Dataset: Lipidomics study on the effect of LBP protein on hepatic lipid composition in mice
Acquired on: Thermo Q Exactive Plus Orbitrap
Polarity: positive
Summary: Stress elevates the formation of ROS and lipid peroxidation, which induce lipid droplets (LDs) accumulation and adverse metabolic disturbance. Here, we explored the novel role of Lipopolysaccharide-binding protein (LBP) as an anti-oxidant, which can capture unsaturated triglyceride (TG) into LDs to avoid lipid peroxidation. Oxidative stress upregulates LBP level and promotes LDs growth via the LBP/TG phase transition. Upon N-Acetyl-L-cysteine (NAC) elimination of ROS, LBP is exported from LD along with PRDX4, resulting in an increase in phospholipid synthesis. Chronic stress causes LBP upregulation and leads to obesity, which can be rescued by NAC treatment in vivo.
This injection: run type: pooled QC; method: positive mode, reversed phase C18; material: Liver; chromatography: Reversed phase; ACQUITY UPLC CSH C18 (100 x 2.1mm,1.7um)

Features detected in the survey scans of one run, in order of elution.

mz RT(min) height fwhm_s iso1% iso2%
208.9141 12.40 1.5e6 6 - -
1630.3371 12.40 1.1e6 5 - -
208.9202 12.40 8.6e5 5 - -
913.6124 12.40 7.8e5 5 - -
426.3210 12.40 7.6e5 5 - -
209.1650 12.40 6.4e5 5 - -
203.4187 12.42 9.9e6 6 15 -
203.4248 12.42 5.8e6 6 - -
203.6694 12.42 5.1e6 6 - -
892.6835 12.42 4.3e6 9 60 -
1430.1929 12.42 3.2e6 6 91 45
203.6755 12.42 3.1e6 6 - -
569.5163 12.42 1.4e6 6 - -
783.5774 12.42 1.1e6 6 - -
864.6486 12.42 9.6e5 6 - -
204.1598 12.42 5.7e5 6 - -
690.6070 12.44 6.5e6 6 46 -
1600.3522 12.44 5.3e6 5 100 73
683.5046 12.44 4.6e6 6 42 -
946.7237 12.44 4.3e6 6 45 -
1186.0256 12.44 2.4e6 5 - -
269.2122 12.44 1.1e6 66 - -
341.3066 12.46 1.1e7 6 25 -
645.5482 12.46 8.9e6 5 50 -
688.5908 12.46 5.8e6 7 64 -
819.6983 12.46 5.0e6 7 63 -
301.5456 12.46 3.7e6 13 - -
782.6100 12.46 3.1e6 7 65 -
1262.0562 12.46 2.2e6 5 93 -
732.5946 12.46 2.1e6 7 - -
361.2750 12.46 1.8e6 5 - -
819.6583 12.46 1.2e6 12 - -
1574.3361 12.48 8.0e6 6 121 60
1404.1792 12.48 4.6e6 11 78 61
825.6287 12.48 4.2e6 8 59 32
714.6065 12.48 3.9e6 6 37 -
1207.0850 12.48 3.1e6 6 - -
788.0743 12.48 1.7e6 6 - -
1202.9864 12.48 1.2e6 6 - -
866.6676 12.50 8.0e6 7 48 -
